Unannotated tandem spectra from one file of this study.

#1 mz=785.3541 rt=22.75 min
productMz = [785.3539];
h = [100];

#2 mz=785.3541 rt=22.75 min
productMz = [419.1934,420.1966,442.2030,755.3429,756.3429,757.3547,785.3558];
h = [29,8,2,100,41,6,7];

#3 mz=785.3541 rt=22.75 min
productMz = [129.0648,134.0851,146.1059,173.1149,192.0817,216.1002,218.0899,219.0815,244.0968,293.1409,303.1434,320.1521,324.1197,324.1696,345.1531,347.1666,363.1646,364.1657,376.1626,391.1655,393.1676,405.1697,431.2060,461.1959,465.2437,543.2466,595.2923,651.2816,699.2877,731.2780,745.2709,753.3063,755.3451,769.3055,770.3378,785.3502];
h = [9,4,4,6,9,4,5,5,5,5,6,6,9,6,5,12,28,11,13,8,8,8,4,5,4,4,7,4,5,5,4,5,9,4,9,100];

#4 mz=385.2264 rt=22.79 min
productMz = [385.2270];
h = [100];

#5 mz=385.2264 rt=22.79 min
productMz = [131.0512,138.0878,144.0832,151.1041,157.0650,163.0910,172.0734,202.0931,208.1038,220.1147,247.1244,256.0899,270.1154,280.1236,283.1315,284.0929,287.1081,295.1428,297.0973,299.1170,300.1189,312.1537,314.1700,327.1483,328.1651,328.2133,329.1594,337.1594,338.1707,339.1823,344.1639,355.1938,367.2158,368.2072,369.2156,385.2245];
h = [6,9,6,9,4,5,11,5,4,4,4,4,5,5,5,10,5,4,12,46,6,5,3,89,18,11,5,27,4,5,3,8,28,11,4,100];

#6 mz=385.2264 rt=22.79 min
productMz = [101.9391,151.0984,152.1422,170.0940,172.0760,181.0898,248.1028,250.1141,254.0852,255.0888,257.1106,258.0654,265.1349,270.1193,274.1112,281.9826,283.1020,299.1182,300.1212,301.1212,308.1231,317.1673,323.1525,327.1483,328.1524,329.0235,329.1025,336.6583,337.1711,338.1672,355.1724,355.8903,356.2020,367.2133,379.6874,385.2209];
h = [4,40,26,15,12,42,12,20,11,19,6,12,10,22,11,9,7,68,36,21,9,6,34,100,67,4,6,18,14,6,6,6,4,12,21,58];

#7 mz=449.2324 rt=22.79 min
productMz = [449.2327];
h = [100];

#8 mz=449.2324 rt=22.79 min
productMz = [105.0719,110.0588,115.0531,124.1090,130.0662,144.0777,154.0607,156.0837,158.0942,167.0726,170.0871,174.1268,182.0977,187.0841,188.1078,195.0816,199.0863,209.1279,210.1249,223.0854,223.1425,225.0956,236.0666,237.1152,238.1572,239.1134,263.8997,282.1043,282.1646,303.1487,317.1209,346.6708,347.2039,372.1224,396.2132,403.2810];
h = [29,22,29,49,64,100,28,32,56,84,25,19,92,82,45,35,46,22,31,20,100,67,30,34,60,60,46,21,82,35,20,75,25,39,28,24];

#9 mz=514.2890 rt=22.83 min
productMz = [514.2894];
h = [100];

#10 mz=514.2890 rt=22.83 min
productMz = [102.1274,108.0418,118.0624,165.0902,177.0848,180.7959,233.1060,237.1401,261.0966,335.1710,338.1333,396.7174,487.2256];
h = [100,6,7,5,4,3,5,6,5,4,3,3,2];

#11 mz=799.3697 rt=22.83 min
productMz = [799.3690];
h = [100];

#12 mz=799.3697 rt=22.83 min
productMz = [154.1981,197.0849,209.1042,214.0749,221.1134,253.9722,266.0780,267.1436,282.1484,283.1444,284.1379,305.1281,307.1241,310.1687,313.1716,324.1113,335.1647,337.1186,359.1651,377.1721,414.2215,422.1617,431.1329,431.1982,433.2177,437.2021,474.1200,478.2104,524.3990,582.2212,683.3798,716.3033,767.3472,768.3052,784.3373,799.3679];
h = [3,2,10,4,5,2,5,3,4,3,5,7,3,2,3,6,2,3,4,8,5,2,5,10,5,19,4,10,2,5,2,3,3,5,3,100];
